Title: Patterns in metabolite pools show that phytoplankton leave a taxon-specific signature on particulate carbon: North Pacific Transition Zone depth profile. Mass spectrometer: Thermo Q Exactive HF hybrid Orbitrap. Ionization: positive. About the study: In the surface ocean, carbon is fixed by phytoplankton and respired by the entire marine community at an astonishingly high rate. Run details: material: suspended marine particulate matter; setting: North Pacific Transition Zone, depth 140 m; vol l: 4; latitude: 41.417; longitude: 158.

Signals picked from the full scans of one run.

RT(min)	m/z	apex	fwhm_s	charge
5.13	373.093	2.0e5	297	-
5.13	203.129	3.6e4	46	-
5.13	177.102	3.6e4	91	-
5.13	209.128	3.5e4	68	-
5.15	115.059	3.2e4	25	-
5.16	284.295	3.8e4	48	-
5.18	90.055	3.3e4	38	-
5.18	262.144	3.3e4	10	-
5.19	285.181	5.3e4	106	-
5.21	331.201	4.5e4	182	-
5.21	421.233	3.8e4	9	-
5.21	93.045	3.6e4	14	-
5.21	186.222	3.3e4	8	-
5.21	106.053	3.3e4	38	-
5.21	147.055	3.2e4	20	-
5.22	194.129	5.7e4	261	-
5.22	319.054	4.6e4	14	-
5.22	301.176	4.4e4	92	-
5.22	165.077	4.2e4	167	-
5.22	177.077	4.0e4	112	-
5.22	110.080	3.7e4	89	-
5.24	445.274	9.9e4	151	-
5.24	366.210	3.9e4	27	-
5.24	242.284	3.4e4	60	-
5.25	209.052	1.1e5	14	-
5.25	319.042	3.8e4	13	-
5.27	416.987	6.9e4	55	-
5.27	476.656	5.4e4	15	-
5.27	358.113	4.8e4	12	-
5.27	244.133	4.4e4	105	-
5.27	719.235	3.4e4	5	-
5.28	221.095	1.6e5	16	-
5.28	300.192	1.4e5	176	-
5.28	280.263	1.3e5	148	-
5.28	158.118	6.9e4	51	-
5.28	284.197	4.9e4	32	-
5.28	206.129	4.4e4	18	-
5.28	166.117	3.7e4	41	-
5.28	280.121	3.6e4	5	-
5.28	169.108	3.6e4	9	-
5.30	312.909	9.9e4	43	-
5.30	356.938	7.5e4	47	-
5.30	338.086	7.4e4	12	-
5.30	219.124	5.1e4	200	-
5.30	282.148	4.6e4	11	-
5.30	318.170	4.0e4	69	-
5.30	152.071	3.9e4	9	-
5.30	283.165	3.8e4	48	-
5.30	149.060	3.7e4	11	-
5.30	147.092	3.6e4	9	-
5.30	111.075	3.3e4	6	-
5.31	202.108	4.9e4	40	-
5.31	508.148	3.7e4	15	-
5.33	255.939	6.3e4	18	-
5.33	183.113	4.1e4	14	-
5.33	227.539	4.1e4	10	-
5.33	136.022	3.9e4	26	-
5.33	238.908	3.9e4	6	-
5.33	211.107	3.2e4	9	-
5.34	84.058	9.1e4	437	-
5.36	446.865	1.2e5	30	-
5.36	147.977	8.0e4	20	-
5.36	161.082	3.3e4	15	-
5.37	236.910	1.4e5	19	-
5.37	504.709	1.3e5	10	-
5.37	275.936	8.7e4	19	-
5.37	253.941	7.0e4	18	-
5.37	281.888	6.9e4	51	-
5.37	326.925	5.9e4	43	-
5.37	73.532	5.0e4	61	-
5.37	165.139	4.7e4	107	-
5.37	372.752	4.6e4	9	-
5.37	122.097	4.1e4	59	-
5.39	279.889	2.1e5	53	-
5.39	283.819	2.0e5	14	-
5.39	456.884	1.9e5	24	-
5.39	417.774	1.6e5	11	-
5.39	215.106	1.5e5	14	-
5.39	502.711	1.4e5	10	-
5.39	308.832	1.2e5	15	-
5.39	196.884	1.1e5	14	-
5.39	315.043	1.1e5	17	-
5.39	547.815	8.6e4	14	-
5.39	277.935	8.2e4	17	-
5.39	373.962	8.1e4	36	-
5.39	285.817	7.9e4	15	-
5.39	197.122	7.5e4	19	-
5.39	545.817	7.4e4	19	-
5.39	199.181	5.8e4	59	-
5.39	189.002	5.7e4	24	-
5.39	317.041	5.0e4	16	-
5.39	366.823	4.9e4	21	-
5.39	316.285	4.7e4	74	-
5.39	250.941	4.3e4	14	-
5.39	367.951	4.0e4	25	-
5.39	399.394	3.9e4	74	-
5.40	105.954	2.0e5	27	-
5.40	310.830	1.7e5	14	-
5.40	414.989	1.6e5	37	-
5.40	234.912	1.6e5	19	-
